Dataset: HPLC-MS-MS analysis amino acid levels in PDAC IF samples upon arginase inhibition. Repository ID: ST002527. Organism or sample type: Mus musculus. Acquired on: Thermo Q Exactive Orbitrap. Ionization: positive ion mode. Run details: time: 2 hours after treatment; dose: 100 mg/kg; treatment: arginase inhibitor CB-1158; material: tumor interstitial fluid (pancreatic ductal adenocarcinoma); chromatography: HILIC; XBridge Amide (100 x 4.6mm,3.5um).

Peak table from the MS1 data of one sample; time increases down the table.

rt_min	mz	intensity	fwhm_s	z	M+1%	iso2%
0.10	183.1620	1.9e5	7	-	-	-
0.10	74.0742	8.9e4	7	-	-	-
0.10	185.1591	7.0e4	7	-	-	-
0.12	74.0983	2.3e5	10	-	-	-
0.12	173.2011	1.1e5	10	-	-	-
0.12	169.1697	8.7e4	12	-	-	-
0.12	170.1231	4.0e4	9	-	-	-
0.14	141.1385	7.9e5	11	1	8	-
0.14	185.1646	2.0e5	12	1	11	-
0.14	212.2118	5.4e4	18	-	-	-
0.14	197.2010	3.9e4	9	-	-	-
0.17	167.1541	4.2e5	12	1	10	-
0.17	238.2274	2.1e5	12	-	-	-
0.17	159.1490	1.7e5	15	-	-	-
0.17	115.1228	1.0e5	17	-	-	-
0.19	210.1961	2.2e5	21	1	12	-
0.25	182.1650	9.1e4	30	-	-	-
0.25	83.0579	7.4e4	24	-	-	-
0.25	183.1490	3.5e4	24	-	-	-
0.27	157.1333	9.1e4	27	-	-	-
0.42	274.1057	4.4e4	56	-	-	-
0.42	300.1211	3.9e4	83	-	-	-
0.52	83.0576	7.7e4	14	-	-	-
0.68	83.0580	9.1e4	29	-	-	-
0.73	116.0705	6.3e5	58	-	-	-
0.81	203.2229	8.1e4	6	-	-	-
1.14	83.0577	9.2e4	37	-	-	-
1.16	114.8927	3.5e5	176	-	-	-
1.24	83.0516	3.6e4	49	-	-	-
1.27	84.0573	9.0e4	71	-	-	-
1.39	284.9718	6.4e4	160	-	-	-
1.44	79.0290	4.6e5	80	-	-	-
1.93	81.0423	4.3e4	52	-	-	-
2.11	300.9458	9.3e4	164	-	-	-
2.14	116.0705	6.1e5	80	-	-	-
2.14	83.0636	8.1e4	9	-	-	-
2.39	83.0579	8.6e4	20	-	-	-
2.70	83.0343	3.6e4	78	-	-	-
2.73	79.0291	4.6e5	11	-	-	-
3.03	234.1849	1.9e5	14	1	16	-
